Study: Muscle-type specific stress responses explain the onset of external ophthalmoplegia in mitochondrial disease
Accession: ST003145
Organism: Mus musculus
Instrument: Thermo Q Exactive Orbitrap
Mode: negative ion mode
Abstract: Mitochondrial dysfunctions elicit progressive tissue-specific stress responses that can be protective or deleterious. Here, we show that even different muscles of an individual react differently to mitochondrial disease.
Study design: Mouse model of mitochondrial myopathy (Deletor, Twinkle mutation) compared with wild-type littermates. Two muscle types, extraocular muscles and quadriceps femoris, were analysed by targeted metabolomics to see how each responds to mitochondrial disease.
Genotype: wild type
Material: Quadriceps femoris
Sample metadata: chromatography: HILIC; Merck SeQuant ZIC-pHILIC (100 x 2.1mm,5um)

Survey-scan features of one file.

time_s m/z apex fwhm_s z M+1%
547 115.949 9.0e5 14 - -
547 384.727 6.2e5 8 - -
547 386.724 5.5e5 9 - -
547 103.041 2.8e5 11 - -
547 648.619 1.9e5 12 - -
548 90.936 5.1e6 14 - -
548 134.926 4.0e6 14 - -
548 108.902 4.0e6 8 - -
548 98.967 3.8e6 7 - -
548 110.899 2.2e6 11 - -
548 92.933 1.7e6 14 - -
548 230.846 1.1e6 15 - -
548 372.795 9.8e5 15 - -
548 248.811 9.6e5 12 - -
548 115.976 4.2e5 44 - -
548 234.882 4.1e5 19 - -
548 383.115 3.5e5 12 - -
548 125.001 3.4e5 12 - -
548 304.778 2.9e5 11 - -
548 450.704 2.7e5 8 - -
548 164.868 2.3e5 9 - -
549 172.882 2.3e6 14 - -
549 136.923 1.4e6 14 - -
549 246.814 1.2e6 9 - -
549 274.835 9.0e5 16 - -
549 346.771 5.1e5 11 - -
549 510.706 5.1e5 8 - -
549 112.896 4.9e5 5 - -
549 348.768 3.4e5 6 - -
549 102.057 3.0e5 7 - -
549 276.833 2.3e5 7 - -
551 310.794 2.1e6 14 - -
551 410.751 1.2e6 14 - -
551 412.748 6.0e5 16 - -
551 374.792 5.5e5 15 - -
551 472.750 3.8e5 14 - -
551 366.760 3.7e5 13 - -
551 302.781 3.6e5 11 - -
551 474.747 3.5e5 15 - -
551 337.821 3.3e5 12 - -
551 314.789 3.2e5 14 - -
551 163.061 2.7e5 15 - -
552 190.892 3.0e5 13 - -
553 61.006 7.8e6 5 - -
553 60.981 4.7e6 6 - -
554 574.687 4.8e5 6 - -
554 240.858 3.2e5 8 - -
554 227.202 2.9e5 38 - -
555 141.974 1.6e6 71 - -
555 538.729 6.6e5 6 - -
557 238.859 3.7e6 58 - -
557 298.862 3.4e6 64 - -
557 438.773 1.2e6 9 - -
557 474.730 8.7e5 8 - -
557 638.687 4.6e5 27 - -
557 165.041 3.0e5 19 - -
558 220.887 2.8e5 12 - -
559 578.939 4.9e5 5 - -
559 102.056 2.1e5 8 - -
560 676.900 5.8e5 6 - -
561 414.983 1.5e6 20 - -
561 576.941 1.1e6 9 - -
561 514.939 7.5e5 14 - -
561 60.011 5.6e5 9 - -
561 138.992 5.1e5 70 - -
561 129.056 4.8e5 37 - -
561 478.982 3.7e5 12 - -
562 377.028 4.5e6 17 1 16
562 476.984 2.2e6 19 - -
562 538.984 1.4e6 17 - -
562 333.038 1.1e6 16 - -
562 614.898 5.5e5 19 - -
562 101.061 3.5e5 28 - -
562 265.094 3.0e5 9 - -
563 60.981 8.1e6 8 - -
563 322.064 5.0e5 13 - -
563 755.067 4.6e5 15 - -
565 239.018 7.9e5 10 - -
565 141.551 5.7e5 9 - -
565 222.089 5.6e5 6 - -
565 599.140 4.4e5 7 - -
565 817.065 4.1e5 9 - -
565 719.109 3.4e5 10 - -
566 439.028 3.6e6 17 - -
566 795.275 1.5e6 9 1 56
566 555.151 7.6e5 10 - -
566 441.026 5.4e5 19 - -
566 359.017 5.3e5 10 - -
566 59.780 3.0e5 7 - -
567 277.071 5.0e6 15 1 14
567 141.049 4.6e6 10 - -
567 617.152 3.2e6 12 1 26
567 240.112 2.9e6 12 - -
567 168.078 2.5e6 13 - -
567 757.320 1.2e6 8 - -
567 195.125 9.2e5 12 - -
567 166.099 6.0e5 14 - -
567 379.026 5.9e5 16 - -
567 57.468 4.3e5 5 - -
567 655.107 4.2e5 12 - -
567 114.056 3.2e5 27 - -
567 57.468 2.9e5 7 - -
568 321.061 3.7e6 15 - -
568 248.044 1.5e6 14 - -
568 717.109 1.1e6 13 1 33
568 421.018 5.9e5 15 - -
568 60.022 4.3e5 24 - -
568 129.020 2.5e5 28 - -
569 59.985 3.8e5 7 - -
570 440.031 5.8e5 19 - -
570 75.009 3.7e5 19 - -
572 59.014 2.8e6 20 - -
572 274.177 6.7e5 9 - -
572 397.159 3.1e5 7 - -
573 61.006 7.2e6 6 - -
573 118.051 5.1e6 5 - -
573 676.899 4.3e5 6 - -
573 256.993 3.9e5 8 - -
574 157.037 1.4e6 10 - -
574 421.194 1.1e6 10 - -
574 294.949 3.8e5 7 - -
575 181.072 1.6e6 14 - -
575 194.993 3.6e5 7 - -
575 578.939 3.3e5 7 - -
576 90.028 1.9e6 82 - -
576 218.007 7.5e5 9 - -
576 72.009 6.6e5 14 - -
576 300.130 6.1e5 7 - -
576 255.963 5.7e5 7 - -
576 294.826 5.2e5 9 - -
576 360.863 4.9e5 13 - -
576 538.728 4.1e5 9 - -
576 74.025 3.1e5 6 - -
576 262.904 2.8e5 14 - -
577 72.970 2.6e6 20 - -
577 292.828 1.7e6 13 - -
577 400.816 5.7e5 12 - -
577 376.772 5.6e5 6 - -
577 198.901 3.5e5 9 - -
577 162.954 3.1e5 12 - -
577 172.926 3.0e5 10 - -
577 512.685 2.6e5 7 - -
579 336.818 4.4e6 15 - -
579 200.904 1.9e6 17 - -
579 60.010 1.0e6 10 - -
579 374.774 9.5e5 13 - -
579 97.984 7.8e5 13 - -
579 156.914 5.1e5 13 - -
579 188.981 3.6e5 12 - -
580 260.906 1.7e6 16 - -
580 636.688 4.5e5 12 - -
580 199.909 4.0e5 15 - -
581 118.958 1.8e6 17 - -
581 216.916 1.5e6 16 - -
581 177.932 1.4e6 12 - -
581 254.872 1.1e6 15 - -
581 300.860 7.2e5 19 - -
581 474.730 5.2e5 13 - -
581 96.990 3.8e5 10 - -
581 179.930 2.5e5 8 - -
582 298.862 3.2e6 16 - -
582 60.981 3.2e6 7 - -
582 436.774 2.3e6 13 - -
582 338.816 1.6e6 12 - -
582 398.818 1.5e6 15 - -
582 162.948 1.2e6 20 - -
582 438.772 1.0e6 14 - -
582 183.966 8.1e5 26 - -
582 536.730 7.3e5 14 - -
582 598.731 4.3e5 8 - -
582 198.910 3.5e5 13 - -
582 240.857 3.5e5 7 - -
583 498.774 7.7e5 7 - -
583 159.066 5.4e5 7 - -
583 256.870 3.8e5 13 - -
583 160.953 3.2e5 20 - -
586 165.041 6.6e5 6 - -
586 191.020 3.6e5 22 - -
586 96.970 3.3e5 16 - -
587 59.014 2.8e6 19 - -
587 361.876 2.4e6 5 - -
587 279.930 4.9e5 6 - -
588 261.920 3.9e6 7 - -
588 318.096 1.6e6 8 - -
588 323.920 1.4e6 7 - -
588 424.891 1.0e6 7 - -
588 171.007 7.6e5 8 - -
588 158.970 5.1e5 6 - -
588 317.886 4.7e5 5 - -
589 179.974 5.3e6 10 - -
589 386.935 1.9e6 6 - -
589 342.945 1.2e6 5 - -
589 225.962 6.5e5 7 - -
589 368.924 6.4e5 6 - -
589 221.984 4.3e5 9 - -
589 246.980 3.3e5 8 - -
589 181.972 3.2e5 13 - -
590 202.990 3.0e6 9 - -
590 449.949 2.7e6 7 - -
590 574.964 1.6e6 8 - -
590 205.953 1.4e6 13 - -
590 451.946 6.3e5 8 - -
590 612.922 6.1e5 7 - -
590 381.111 6.0e5 5 - -
590 576.961 5.4e5 5 - -
590 101.061 3.7e5 10 - -
591 411.993 2.3e6 12 - -
591 699.982 7.8e5 10 - -
593 60.998 1.5e6 21 - -
593 60.988 1.4e6 10 - -
593 91.668 2.5e5 13 - -
594 537.007 4.5e6 10 1 11
594 662.024 2.4e6 9 - -
594 124.015 1.1e6 20 - -
594 664.021 8.6e5 7 - -
594 91.029 4.8e5 57 - -
594 701.978 3.8e5 6 - -
595 79.957 6.0e6 8 - -
595 124.011 3.1e6 21 - -
595 59.014 2.6e6 21 - -
595 749.086 2.4e6 8 1 25
595 787.041 2.0e6 6 - -
595 793.074 1.3e6 7 - -
595 293.012 1.2e6 10 - -
595 789.038 6.0e5 7 - -
596 124.003 3.9e6 10 - -
596 624.069 3.9e6 9 1 24
596 543.041 3.6e6 9 1 16
596 123.971 3.2e6 15 - -
596 668.057 1.9e6 8 - -
596 124.014 1.9e6 15 - -
596 418.027 1.7e6 12 - -
596 169.001 4.9e5 16 - -
596 55.452 4.0e5 6 - -
597 374.037 2.7e6 12 - -
597 169.993 1.0e6 16 - -
597 670.054 6.5e5 8 - -
597 81.953 5.2e5 17 - -
597 75.009 2.9e5 17 - -
598 60.991 6.7e6 5 - -
598 83.495 5.3e6 14 - -
598 93.973 3.0e6 14 - -
598 250.020 7.4e5 13 - -
598 91.022 4.1e5 71 - -
599 60.981 6.8e6 9 - -
599 79.957 6.1e6 8 - -
599 125.963 4.2e6 13 - -
599 755.140 1.7e6 6 - -
599 543.062 1.1e6 6 - -
599 123.000 9.9e5 16 - -
599 346.056 8.8e5 12 - -
599 111.948 7.2e5 13 - -
599 376.033 4.4e5 6 - -
601 125.007 6.7e6 16 - -
601 630.123 4.6e6 6 1 20
601 125.005 3.3e6 16 - -
601 124.045 2.8e6 12 - -
601 123.994 6.8e5 9 - -
601 668.079 6.6e5 7 - -
601 683.668 6.0e5 16 - -
601 757.138 5.9e5 6 - -
602 505.106 7.5e6 8 1 12
602 636.178 5.0e6 7 1 19
602 124.012 4.9e6 14 1 14
602 123.970 2.9e6 8 - -
602 380.092 1.9e6 10 - -
602 761.195 1.6e6 7 - -
602 127.007 1.1e6 14 - -
602 165.019 6.3e5 13 - -
602 549.116 5.1e5 10 - -
602 103.041 4.1e5 16 - -
602 306.067 2.8e5 7 - -
603 767.249 1.2e6 8 - -
603 680.190 3.7e5 9 - -
604 773.304 2.1e6 8 1 36
604 61.012 7.1e5 42 - -
604 295.030 3.8e5 13 - -
605 255.077 7.9e6 9 1 7
605 304.071 3.4e6 23 1 12
605 517.216 3.0e6 9 - -
605 642.232 1.8e6 9 - -
606 392.202 6.4e6 9 1 14
606 648.287 2.3e6 8 1 23
606 131.059 1.6e6 10 - -
606 80.965 5.4e5 84 - -
608 779.359 2.4e6 8 1 38
608 523.271 1.9e6 8 - -
608 130.057 8.5e5 9 - -
608 130.101 6.8e5 10 - -
608 785.414 6.0e5 6 - -
608 561.228 4.3e5 6 - -
608 262.129 3.7e5 7 - -
609 112.052 6.7e6 20 - -
609 654.342 1.4e6 9 - -
609 88.038 8.9e5 6 - -
609 101.025 7.4e5 35 - -
609 430.158 4.1e5 5 - -
610 61.006 6.9e6 5 - -
610 293.033 4.3e6 15 - -
610 310.126 3.6e6 10 1 14
610 130.067 8.4e5 5 - -
610 555.173 7.4e5 9 - -
610 62.013 5.5e5 235 - -
611 175.025 4.4e6 9 1 8
611 299.088 4.3e6 12 1 11
611 174.017 7.5e5 10 - -
612 168.018 4.1e6 10 - -
612 230.019 2.1e6 10 - -
612 276.131 1.4e6 7 - -
612 179.056 1.3e6 22 - -
612 407.201 1.2e6 6 - -
612 270.077 7.5e5 7 - -
612 108.013 7.3e5 9 - -
612 113.025 5.8e5 31 - -
612 170.016 4.1e5 7 - -
613 431.092 2.8e6 7 - -
613 314.088 2.7e6 6 - -
613 127.051 2.5e6 8 - -
613 325.126 1.7e6 9 - -
613 128.036 1.4e6 9 - -
613 308.033 1.3e6 7 - -
613 568.217 7.2e5 6 - -
613 143.035 4.5e5 9 - -
613 153.533 3.3e5 5 - -
613 267.974 3.1e5 5 - -
615 146.059 6.4e5 8 - -
615 119.035 5.7e5 35 - -
615 475.102 5.2e5 5 - -
615 113.055 5.0e5 13 - -
615 129.020 4.9e5 14 - -
615 346.030 4.7e5 7 - -
616 152.535 5.1e6 10 2 11
616 183.018 3.4e6 9 - -
616 245.018 1.1e6 9 - -
616 71.014 1.1e6 21 - -
616 329.087 1.0e6 6 - -
616 613.163 8.0e5 6 - -
616 101.061 3.3e5 29 - -
617 116.960 3.6e6 8 - -
617 272.089 5.2e5 9 - -
618 61.005 6.1e6 5 - -
618 344.033 3.8e6 10 1 14
618 263.009 1.1e6 8 - -
618 324.094 6.2e5 9 - -
618 166.054 4.4e5 17 - -
618 118.958 4.2e5 12 - -
618 154.916 2.3e5 7 - -
619 60.980 4.9e6 6 - -
619 131.046 3.7e6 8 - -
619 139.976 3.2e6 10 - -
619 131.001 1.1e6 8 - -
619 198.905 6.9e5 9 - -
619 75.009 3.4e5 19 - -
619 103.015 3.2e5 10 - -
620 160.950 2.4e6 14 - -
620 95.986 2.1e6 14 - -
620 195.051 9.5e5 12 - -
620 255.110 9.1e5 9 - -
620 72.970 6.6e5 14 - -
620 145.051 4.0e5 9 - -
620 113.036 2.2e5 5 - -
622 239.115 4.4e5 17 - -
625 184.002 1.3e6 8 - -
625 59.025 4.6e5 16 - -
626 263.055 4.1e6 14 1 11
626 110.986 1.2e6 9 - -
626 325.056 9.0e5 10 - -
626 102.056 5.2e5 12 - -
626 78.959 4.5e5 8 - -
627 410.109 7.0e5 10 - -
627 715.271 5.5e5 8 - -
628 489.162 2.2e6 10 - -
628 128.036 1.8e6 9 - -
628 350.114 1.2e6 12 - -
628 372.153 1.2e6 7 - -
628 225.188 7.3e5 10 - -
628 143.108 3.8e5 10 - -
630 61.006 6.8e6 8 - -
630 60.942 9.0e5 26 - -
630 56.276 3.1e5 6 - -
630 103.041 2.9e5 20 - -
631 154.062 2.4e6 12 - -
631 59.985 4.0e5 60 - -
631 440.155 3.8e5 6 - -
632 226.097 3.3e6 13 - -
632 214.049 1.9e6 10 - -
632 181.110 1.8e6 13 - -
632 490.166 3.5e5 9 - -
633 60.988 2.1e6 10 - -
639 103.015 3.9e5 9 - -
640 61.006 7.1e6 6 - -
640 104.036 5.5e6 8 - -
640 132.030 4.1e6 3 - -
641 74.025 5.1e6 5 - -
641 237.125 3.1e5 15 - -
642 60.989 1.9e6 20 - -
642 94.981 1.3e6 34 - -
642 117.020 5.3e5 13 - -
642 72.009 4.9e5 10 - -
644 130.051 4.9e5 12 - -
